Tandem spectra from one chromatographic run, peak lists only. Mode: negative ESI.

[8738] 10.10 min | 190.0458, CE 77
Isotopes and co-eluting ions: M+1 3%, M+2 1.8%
m/z (Th) | relative abundance
--- | ---
77.0288 | 33
97.0780 | 6
108.0426 | 100
146.8640 | 6
179.9920 | 6

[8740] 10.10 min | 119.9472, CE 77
m/z (Th) | relative abundance
--- | ---
43.5619 | 7
52.2968 | 7
55.4920 | 7
60.3751 | 7
61.9885 | 100
62.6783 | 8
62.8164 | 9
91.4566 | 8

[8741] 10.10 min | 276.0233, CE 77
m/z (Th) | relative abundance
--- | ---
53.0614 | 42
87.0335 | 41
94.9162 | 37
168.9934 | 76
171.0090 | 100
267.0042 | 47

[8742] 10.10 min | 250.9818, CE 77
m/z (Th) | relative abundance
--- | ---
102.3598 | 100
119.9836 | 93
193.6063 | 92
204.4591 | 98
244.2335 | 90

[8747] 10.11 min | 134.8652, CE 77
m/z (Th) | relative abundance
--- | ---
60.4489 | 3
77.1956 | 3
103.1737 | 4
134.8657 | 100

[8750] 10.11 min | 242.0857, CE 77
m/z (Th) | relative abundance
--- | ---
51.2437 | 20
58.1613 | 18
59.3861 | 22
82.8457 | 20
88.5620 | 18
108.7821 | 22
143.8253 | 19
160.0824 | 100
168.6747 | 20

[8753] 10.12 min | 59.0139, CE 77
m/z (Th) | relative abundance
--- | ---
42.5388 | 21
59.0139 | 100

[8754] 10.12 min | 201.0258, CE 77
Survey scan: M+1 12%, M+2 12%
m/z (Th) | relative abundance
--- | ---
59.0140 | 100
95.8753 | 3
157.0362 | 8
162.0429 | 3
201.0258 | 7

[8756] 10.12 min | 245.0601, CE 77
m/z (Th) | relative abundance
--- | ---
61.9885 | 55
98.0633 | 10
115.0899 | 7
132.8308 | 6
143.0560 | 11
160.0825 | 100
241.7244 | 5

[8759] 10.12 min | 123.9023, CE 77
m/z (Th) | relative abundance
--- | ---
42.0051 | 8
45.9482 | 6
49.9490 | 7
88.8786 | 7
94.0303 | 9
123.9024 | 100

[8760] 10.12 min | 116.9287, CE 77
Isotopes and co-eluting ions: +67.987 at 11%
m/z (Th) | relative abundance
--- | ---
53.0553 | 7
58.8006 | 7
60.8553 | 7
88.5773 | 8
99.9261 | 30
116.9289 | 100

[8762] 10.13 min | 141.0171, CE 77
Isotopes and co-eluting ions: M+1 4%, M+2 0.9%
m/z (Th) | relative abundance
--- | ---
59.0140 | 100

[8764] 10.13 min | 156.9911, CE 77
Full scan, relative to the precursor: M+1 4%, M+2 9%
m/z (Th) | relative abundance
--- | ---
59.0140 | 100
69.0489 | 4
75.0819 | 4
125.9741 | 5

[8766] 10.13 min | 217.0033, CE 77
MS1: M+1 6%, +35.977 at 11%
m/z (Th) | relative abundance
--- | ---
59.0140 | 100
123.9558 | 4
152.8977 | 4
174.9928 | 30
217.0040 | 9

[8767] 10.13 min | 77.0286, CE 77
m/z (Th) | relative abundance
--- | ---
42.0799 | 4
45.8189 | 5
69.8651 | 5
73.9807 | 5
77.0287 | 100

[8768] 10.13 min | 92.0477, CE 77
m/z (Th) | relative abundance
--- | ---
65.0147 | 22
66.0709 | 12
69.9488 | 10
92.0478 | 100

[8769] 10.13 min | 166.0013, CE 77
m/z (Th) | relative abundance
--- | ---
41.9613 | 15
77.0290 | 23
108.0427 | 100
154.1909 | 20

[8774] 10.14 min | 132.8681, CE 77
m/z (Th) | relative abundance
--- | ---
86.3022 | 4
132.8682 | 100

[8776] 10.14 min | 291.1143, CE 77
m/z (Th) | relative abundance
--- | ---
70.9296 | 7
88.0910 | 6
143.0557 | 9
160.0823 | 100
210.8074 | 7

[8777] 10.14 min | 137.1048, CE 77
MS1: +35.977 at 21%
m/z (Th) | relative abundance
--- | ---
40.9744 | 10
76.9704 | 14
94.9811 | 14
137.1049 | 100

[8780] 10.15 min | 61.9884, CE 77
m/z (Th) | relative abundance
--- | ---
45.9935 | 7
61.9885 | 100

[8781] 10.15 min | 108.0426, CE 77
m/z (Th) | relative abundance
--- | ---
77.0286 | 100
108.0426 | 43

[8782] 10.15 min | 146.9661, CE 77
m/z (Th) | relative abundance
--- | ---
45.9935 | 4
61.9885 | 100

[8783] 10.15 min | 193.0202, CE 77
m/z (Th) | relative abundance
--- | ---
45.9934 | 3
61.9885 | 100
77.0286 | 3
108.0426 | 12

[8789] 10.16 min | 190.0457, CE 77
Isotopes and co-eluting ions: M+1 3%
m/z (Th) | relative abundance
--- | ---
45.7001 | 3
71.2844 | 2
71.3962 | 2
77.0286 | 30
77.2485 | 2
108.0426 | 100

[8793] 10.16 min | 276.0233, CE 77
m/z (Th) | relative abundance
--- | ---
78.0122 | 35
168.9939 | 88
171.0089 | 100
197.0010 | 40

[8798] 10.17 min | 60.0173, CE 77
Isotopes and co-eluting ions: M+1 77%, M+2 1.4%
m/z (Th) | relative abundance
--- | ---
60.0173 | 100

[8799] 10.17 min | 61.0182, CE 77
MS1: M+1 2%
m/z (Th) | relative abundance
--- | ---
61.0182 | 100

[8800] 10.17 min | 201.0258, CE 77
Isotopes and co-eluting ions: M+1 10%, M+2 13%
m/z (Th) | relative abundance
--- | ---
59.0140 | 100
64.9635 | 3
157.0357 | 7
201.0264 | 7

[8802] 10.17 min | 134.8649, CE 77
m/z (Th) | relative abundance
--- | ---
85.9924 | 4
125.8510 | 3
134.8657 | 100

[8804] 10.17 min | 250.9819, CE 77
m/z (Th) | relative abundance
--- | ---
72.5395 | 99
137.5191 | 100

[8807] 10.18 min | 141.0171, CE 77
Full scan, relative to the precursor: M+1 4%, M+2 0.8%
m/z (Th) | relative abundance
--- | ---
59.0140 | 100

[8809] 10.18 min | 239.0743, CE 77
m/z (Th) | relative abundance
--- | ---
61.9885 | 2
77.0286 | 21
108.0426 | 100
129.9184 | 2
154.0628 | 3
239.0738 | 2

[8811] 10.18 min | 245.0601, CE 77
m/z (Th) | relative abundance
--- | ---
61.9885 | 54
98.0633 | 5
143.0563 | 13
160.0828 | 100
223.0931 | 6

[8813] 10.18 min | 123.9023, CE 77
m/z (Th) | relative abundance
--- | ---
55.8165 | 6
56.9562 | 5
60.5753 | 5
63.8641 | 6
65.9785 | 5
99.2004 | 5
123.9023 | 100

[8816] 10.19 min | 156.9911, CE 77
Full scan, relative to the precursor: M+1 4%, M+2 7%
m/z (Th) | relative abundance
--- | ---
55.1776 | 5
56.3148 | 4
59.0139 | 100
72.0128 | 4
81.7365 | 5
141.7603 | 5

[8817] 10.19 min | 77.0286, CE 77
m/z (Th) | relative abundance
--- | ---
41.6493 | 5
66.5357 | 4
77.0286 | 100

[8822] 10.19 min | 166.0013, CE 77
m/z (Th) | relative abundance
--- | ---
57.8203 | 16
61.8895 | 13
65.1211 | 15
74.5900 | 13
77.0284 | 18
108.0426 | 100
139.7865 | 14

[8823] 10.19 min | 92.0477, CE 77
m/z (Th) | relative abundance
--- | ---
65.0147 | 18
92.0476 | 100

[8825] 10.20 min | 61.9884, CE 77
m/z (Th) | relative abundance
--- | ---
45.9936 | 6
61.9885 | 100

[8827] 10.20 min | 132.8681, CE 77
m/z (Th) | relative abundance
--- | ---
50.4816 | 3
55.0302 | 4
107.6045 | 3
132.8681 | 100

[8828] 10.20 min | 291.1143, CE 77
m/z (Th) | relative abundance
--- | ---
71.8768 | 12
94.6103 | 11
143.0565 | 14
160.0826 | 100

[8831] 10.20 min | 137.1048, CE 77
m/z (Th) | relative abundance
--- | ---
93.0346 | 12
102.9624 | 10
137.1046 | 100

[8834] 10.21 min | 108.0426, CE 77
m/z (Th) | relative abundance
--- | ---
77.0287 | 100
108.0427 | 56

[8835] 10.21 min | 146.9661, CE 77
m/z (Th) | relative abundance
--- | ---
45.9935 | 4
61.9885 | 100

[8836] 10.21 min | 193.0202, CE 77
m/z (Th) | relative abundance
--- | ---
61.9885 | 100
77.0286 | 3
108.0426 | 11

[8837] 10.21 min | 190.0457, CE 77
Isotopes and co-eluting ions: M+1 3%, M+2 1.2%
m/z (Th) | relative abundance
--- | ---
43.4602 | 3
56.3843 | 4
69.5788 | 4
77.0285 | 29
102.6949 | 3
108.0426 | 100
125.7016 | 4
125.7473 | 4

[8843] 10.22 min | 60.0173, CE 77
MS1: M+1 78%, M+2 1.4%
m/z (Th) | relative abundance
--- | ---
60.0173 | 100

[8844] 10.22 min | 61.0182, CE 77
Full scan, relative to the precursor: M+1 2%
m/z (Th) | relative abundance
--- | ---
44.9165 | 1
61.0182 | 100

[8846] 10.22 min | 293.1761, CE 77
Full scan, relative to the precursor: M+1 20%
m/z (Th) | relative abundance
--- | ---
68.0411 | 12
198.8306 | 14
220.1462 | 60
221.1548 | 100
236.1047 | 67

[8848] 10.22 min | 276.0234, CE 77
m/z (Th) | relative abundance
--- | ---
55.2424 | 35
60.1102 | 32
61.3375 | 34
97.7653 | 41
103.5262 | 42
108.7160 | 38
168.9942 | 81
171.0099 | 100
196.9998 | 58
204.6525 | 40

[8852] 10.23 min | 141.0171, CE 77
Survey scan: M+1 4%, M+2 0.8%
m/z (Th) | relative abundance
--- | ---
59.0139 | 100

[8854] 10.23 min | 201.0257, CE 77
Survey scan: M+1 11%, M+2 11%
m/z (Th) | relative abundance
--- | ---
57.0223 | 3
59.0139 | 100
68.9504 | 3
120.0816 | 3
157.0363 | 7
201.0254 | 4

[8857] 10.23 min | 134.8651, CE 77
m/z (Th) | relative abundance
--- | ---
42.1289 | 4
48.3430 | 3
96.7916 | 3
108.9363 | 3
134.8657 | 100

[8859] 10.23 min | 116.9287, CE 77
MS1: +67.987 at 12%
m/z (Th) | relative abundance
--- | ---
44.5211 | 7
45.1198 | 6
57.7489 | 7
63.2709 | 6
74.8473 | 7
99.9264 | 30
113.8410 | 7
116.9288 | 100

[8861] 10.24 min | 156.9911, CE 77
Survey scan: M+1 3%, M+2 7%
m/z (Th) | relative abundance
--- | ---
59.0140 | 100
112.9225 | 5

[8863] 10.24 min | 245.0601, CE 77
m/z (Th) | relative abundance
--- | ---
60.0228 | 6
61.9885 | 48
70.0395 | 5
98.0631 | 8
143.0565 | 9
160.0826 | 100

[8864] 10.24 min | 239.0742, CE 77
m/z (Th) | relative abundance
--- | ---
65.0157 | 10
77.0287 | 26
108.0426 | 100
154.0620 | 13
226.2399 | 10

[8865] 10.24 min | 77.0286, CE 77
m/z (Th) | relative abundance
--- | ---
51.4795 | 8
67.5631 | 7
77.0286 | 100

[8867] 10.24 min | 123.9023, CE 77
m/z (Th) | relative abundance
--- | ---
42.9395 | 6
86.0482 | 8
95.0204 | 8
113.9738 | 7
123.9023 | 100

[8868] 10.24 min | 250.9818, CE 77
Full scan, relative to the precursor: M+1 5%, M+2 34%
m/z (Th) | relative abundance
--- | ---
59.7753 | 91
61.6231 | 100
64.0458 | 96
67.9244 | 84
94.1997 | 97
229.8013 | 96

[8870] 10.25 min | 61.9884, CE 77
m/z (Th) | relative abundance
--- | ---
45.9935 | 6
61.9885 | 100

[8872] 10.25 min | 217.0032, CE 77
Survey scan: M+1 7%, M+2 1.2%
m/z (Th) | relative abundance
--- | ---
59.0139 | 100
99.0156 | 3
130.1468 | 4
174.9927 | 29
217.0038 | 5

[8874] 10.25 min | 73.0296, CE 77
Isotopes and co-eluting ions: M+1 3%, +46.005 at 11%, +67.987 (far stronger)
m/z (Th) | relative abundance
--- | ---
47.1049 | 6
73.0297 | 100

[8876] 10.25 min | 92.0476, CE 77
m/z (Th) | relative abundance
--- | ---
65.0146 | 27
92.0478 | 100

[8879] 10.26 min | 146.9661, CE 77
m/z (Th) | relative abundance
--- | ---
45.9936 | 4
61.9885 | 100

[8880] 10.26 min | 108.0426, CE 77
m/z (Th) | relative abundance
--- | ---
77.0287 | 100
108.0427 | 48

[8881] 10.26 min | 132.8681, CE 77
m/z (Th) | relative abundance
--- | ---
50.3371 | 3
56.2596 | 3
67.7774 | 3
109.5482 | 4
132.8681 | 100

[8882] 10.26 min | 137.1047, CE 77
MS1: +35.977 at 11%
m/z (Th) | relative abundance
--- | ---
58.9926 | 9
137.1048 | 100

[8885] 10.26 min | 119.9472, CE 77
m/z (Th) | relative abundance
--- | ---
40.2894 | 10
41.4278 | 8
44.9946 | 8
55.2365 | 9
61.9885 | 100
74.4062 | 8

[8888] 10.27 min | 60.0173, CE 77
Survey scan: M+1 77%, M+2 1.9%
m/z (Th) | relative abundance
--- | ---
59.0139 | 1
60.0173 | 100

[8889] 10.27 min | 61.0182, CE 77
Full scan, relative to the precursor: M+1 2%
m/z (Th) | relative abundance
--- | ---
61.0181 | 100

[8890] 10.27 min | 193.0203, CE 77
m/z (Th) | relative abundance
--- | ---
46.0111 | 2
61.9885 | 100
77.0286 | 4
108.0429 | 10

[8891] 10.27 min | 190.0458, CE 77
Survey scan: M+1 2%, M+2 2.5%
m/z (Th) | relative abundance
--- | ---
49.5362 | 7
71.3290 | 8
74.9845 | 8
77.0286 | 39
108.0427 | 100
141.3926 | 10
168.2527 | 8

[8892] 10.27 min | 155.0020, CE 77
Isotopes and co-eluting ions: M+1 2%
m/z (Th) | relative abundance
--- | ---
93.6622 | 100

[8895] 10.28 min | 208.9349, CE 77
m/z (Th) | relative abundance
--- | ---
66.0517 | 77
71.7902 | 100
91.2824 | 70
100.6207 | 76
116.9084 | 74
127.7462 | 75
197.6101 | 85

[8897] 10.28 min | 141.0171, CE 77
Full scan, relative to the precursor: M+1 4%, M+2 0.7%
m/z (Th) | relative abundance
--- | ---
59.0140 | 100

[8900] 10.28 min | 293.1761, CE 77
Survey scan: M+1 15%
m/z (Th) | relative abundance
--- | ---
66.9434 | 11
220.1477 | 41
221.1549 | 100
236.1049 | 46

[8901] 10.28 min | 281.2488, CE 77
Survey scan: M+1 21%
m/z (Th) | relative abundance
--- | ---
86.1514 | 12
281.2482 | 100

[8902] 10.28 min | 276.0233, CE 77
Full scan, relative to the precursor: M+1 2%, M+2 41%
m/z (Th) | relative abundance
--- | ---
83.8723 | 34
98.0633 | 39
112.9564 | 50
149.0499 | 48
168.9940 | 68
171.0095 | 100
185.0243 | 61
197.0003 | 68
231.0309 | 39

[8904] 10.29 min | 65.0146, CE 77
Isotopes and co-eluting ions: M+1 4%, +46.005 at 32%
m/z (Th) | relative abundance
--- | ---
48.0546 | 6
65.0146 | 100

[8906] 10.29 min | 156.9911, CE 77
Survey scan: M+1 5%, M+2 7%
m/z (Th) | relative abundance
--- | ---
44.1110 | 3
53.6565 | 3
59.0139 | 100
78.6325 | 4

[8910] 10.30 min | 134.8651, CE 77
m/z (Th) | relative abundance
--- | ---
46.9369 | 3
119.1429 | 3
128.8561 | 4
134.8656 | 100

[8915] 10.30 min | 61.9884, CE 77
m/z (Th) | relative abundance
--- | ---
45.9935 | 7
61.9885 | 100

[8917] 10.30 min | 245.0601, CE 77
m/z (Th) | relative abundance
--- | ---
61.9885 | 46
72.0606 | 6
87.9098 | 6
160.0825 | 100
209.7720 | 7

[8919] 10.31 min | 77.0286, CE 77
m/z (Th) | relative abundance
--- | ---
45.2205 | 9
52.6632 | 9
57.1301 | 9
66.0135 | 12
66.5538 | 10
77.0288 | 100

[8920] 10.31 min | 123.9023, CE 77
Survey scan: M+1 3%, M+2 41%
m/z (Th) | relative abundance
--- | ---
44.1191 | 7
66.2505 | 6
68.6706 | 7
94.0298 | 7
95.7266 | 7
104.6405 | 6
123.9022 | 100

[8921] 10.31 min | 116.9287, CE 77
m/z (Th) | relative abundance
--- | ---
49.0425 | 8
99.9188 | 10
99.9258 | 49
116.9288 | 100

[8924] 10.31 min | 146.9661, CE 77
m/z (Th) | relative abundance
--- | ---
45.9935 | 3
61.9885 | 100

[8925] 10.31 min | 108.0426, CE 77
m/z (Th) | relative abundance
--- | ---
45.6355 | 3
48.2207 | 2
54.6849 | 2
54.7503 | 2
56.8585 | 2
64.8449 | 2
77.0286 | 100
86.1928 | 3
95.6440 | 2
108.0426 | 48

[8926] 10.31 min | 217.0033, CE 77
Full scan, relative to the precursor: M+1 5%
m/z (Th) | relative abundance
--- | ---
58.9748 | 4
59.0139 | 100
61.9587 | 5
174.9928 | 24
217.0030 | 8

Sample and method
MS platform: Thermo Orbitrap Exploris 240
Run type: pooled QC
Run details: material: Bacterial cells
Study: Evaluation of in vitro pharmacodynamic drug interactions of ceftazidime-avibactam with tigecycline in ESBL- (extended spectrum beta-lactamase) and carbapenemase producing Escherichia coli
